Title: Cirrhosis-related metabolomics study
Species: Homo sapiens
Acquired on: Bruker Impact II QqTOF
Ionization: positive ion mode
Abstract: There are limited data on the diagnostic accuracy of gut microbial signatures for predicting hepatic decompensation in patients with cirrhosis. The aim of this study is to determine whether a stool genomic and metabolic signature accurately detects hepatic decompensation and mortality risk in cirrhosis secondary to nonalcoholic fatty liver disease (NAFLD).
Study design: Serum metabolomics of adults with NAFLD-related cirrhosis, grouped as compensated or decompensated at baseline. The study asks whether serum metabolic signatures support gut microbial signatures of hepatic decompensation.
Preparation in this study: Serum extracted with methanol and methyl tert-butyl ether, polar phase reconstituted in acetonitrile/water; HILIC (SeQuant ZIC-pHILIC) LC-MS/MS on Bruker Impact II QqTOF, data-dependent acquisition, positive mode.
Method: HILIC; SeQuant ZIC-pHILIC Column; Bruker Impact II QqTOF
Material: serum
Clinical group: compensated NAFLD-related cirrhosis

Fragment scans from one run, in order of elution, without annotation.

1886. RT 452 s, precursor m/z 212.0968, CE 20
212.096 <999>

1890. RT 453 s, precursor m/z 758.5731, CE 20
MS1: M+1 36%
758.573 <999>
184.074 <786>

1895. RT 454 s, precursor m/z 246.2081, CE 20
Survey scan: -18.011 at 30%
246.206 <125>
189.074 <175>
188.071 <999>
170.059 <85>
147.063 <92>
146.061 <803>
144.081 <203>
142.066 <44>
118.087 <36>
118.065 <253>

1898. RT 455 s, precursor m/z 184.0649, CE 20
104.109 <999>

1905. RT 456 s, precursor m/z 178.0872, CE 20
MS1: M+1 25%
178.087 <999>
132.046 <134>

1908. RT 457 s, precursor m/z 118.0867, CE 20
118.087 <999>

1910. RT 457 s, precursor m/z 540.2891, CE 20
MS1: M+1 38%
538.385 <135>
394.241 <308>
393.240 <999>
314.276 <141>
313.274 <860>
184.074 <338>
155.011 <483>
104.108 <400>

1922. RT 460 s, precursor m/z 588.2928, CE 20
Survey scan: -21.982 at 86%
441.242 <671>
287.238 <999>

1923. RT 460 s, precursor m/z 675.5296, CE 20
184.073 <999>

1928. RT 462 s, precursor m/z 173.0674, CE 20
130.051 <625>
84.044 <999>

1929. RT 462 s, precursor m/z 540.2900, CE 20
538.385 <129>
394.244 <301>
393.240 <999>
314.278 <161>
313.274 <829>
239.237 <179>
184.074 <416>
155.011 <568>
104.107 <433>

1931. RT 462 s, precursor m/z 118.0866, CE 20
118.087 <999>
72.081 <358>

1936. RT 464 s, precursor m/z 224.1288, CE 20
123.045 <999>

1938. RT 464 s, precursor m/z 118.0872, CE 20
118.087 <999>

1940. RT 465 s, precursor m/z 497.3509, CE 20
497.344 <329>
478.331 <67>
185.078 <64>
184.074 <999>
105.111 <45>
104.107 <781>
86.097 <41>

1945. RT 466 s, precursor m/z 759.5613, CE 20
184.074 <999>

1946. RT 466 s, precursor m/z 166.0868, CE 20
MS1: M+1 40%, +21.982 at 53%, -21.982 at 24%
120.082 <999>

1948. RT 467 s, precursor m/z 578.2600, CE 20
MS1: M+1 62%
578.264 <999>
385.206 <672>

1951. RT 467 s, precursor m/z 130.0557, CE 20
85.048 <53>
84.045 <999>

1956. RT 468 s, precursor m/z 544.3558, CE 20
487.284 <97>
184.074 <783>
104.107 <999>

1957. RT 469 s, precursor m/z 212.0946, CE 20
212.096 <999>

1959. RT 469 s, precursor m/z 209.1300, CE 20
148.113 <541>
70.066 <999>

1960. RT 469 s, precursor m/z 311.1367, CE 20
311.201 <999>

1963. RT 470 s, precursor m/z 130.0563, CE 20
85.048 <42>
84.045 <999>

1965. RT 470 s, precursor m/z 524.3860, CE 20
522.357 <316>
506.361 <74>
185.076 <57>
184.074 <999>
105.111 <50>
104.107 <879>
86.096 <36>

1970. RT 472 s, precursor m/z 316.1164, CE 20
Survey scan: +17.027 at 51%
187.072 <999>
84.045 <580>
76.039 <232>

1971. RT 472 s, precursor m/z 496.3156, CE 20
478.331 <71>
185.077 <53>
184.074 <999>
105.111 <37>
104.107 <814>
86.097 <35>

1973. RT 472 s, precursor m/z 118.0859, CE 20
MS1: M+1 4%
118.087 <999>

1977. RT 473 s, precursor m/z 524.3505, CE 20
522.356 <326>
506.358 <75>
185.077 <58>
184.074 <999>
105.111 <42>
104.107 <911>
86.096 <38>

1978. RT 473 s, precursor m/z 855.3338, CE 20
403.190 <258>
402.188 <999>
204.086 <363>

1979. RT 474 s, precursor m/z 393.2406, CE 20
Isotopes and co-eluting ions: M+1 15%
155.011 <999>

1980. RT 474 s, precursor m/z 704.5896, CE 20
704.582 <279>
702.568 <58>
518.322 <82>
496.340 <41>
185.077 <72>
184.074 <999>

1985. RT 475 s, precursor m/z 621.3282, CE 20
417.241 <999>
187.072 <801>

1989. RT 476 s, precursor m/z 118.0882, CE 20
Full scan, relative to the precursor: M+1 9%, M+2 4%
118.087 <999>

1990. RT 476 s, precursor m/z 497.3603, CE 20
478.330 <82>
185.077 <57>
184.074 <999>
105.111 <52>
104.107 <902>
86.096 <44>

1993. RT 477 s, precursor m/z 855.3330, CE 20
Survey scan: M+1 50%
855.336 <224>
564.244 <129>
403.190 <211>
402.187 <999>
204.087 <277>

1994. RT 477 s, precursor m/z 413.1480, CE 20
313.275 <519>
281.098 <999>

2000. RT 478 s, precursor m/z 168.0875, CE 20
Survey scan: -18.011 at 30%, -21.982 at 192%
120.081 <999>
73.029 <494>

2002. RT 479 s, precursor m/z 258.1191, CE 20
198.088 <155>
144.103 <999>
130.050 <470>
118.086 <205>
84.045 <184>

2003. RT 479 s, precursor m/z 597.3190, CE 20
393.240 <999>
313.274 <598>
187.071 <609>
155.012 <375>
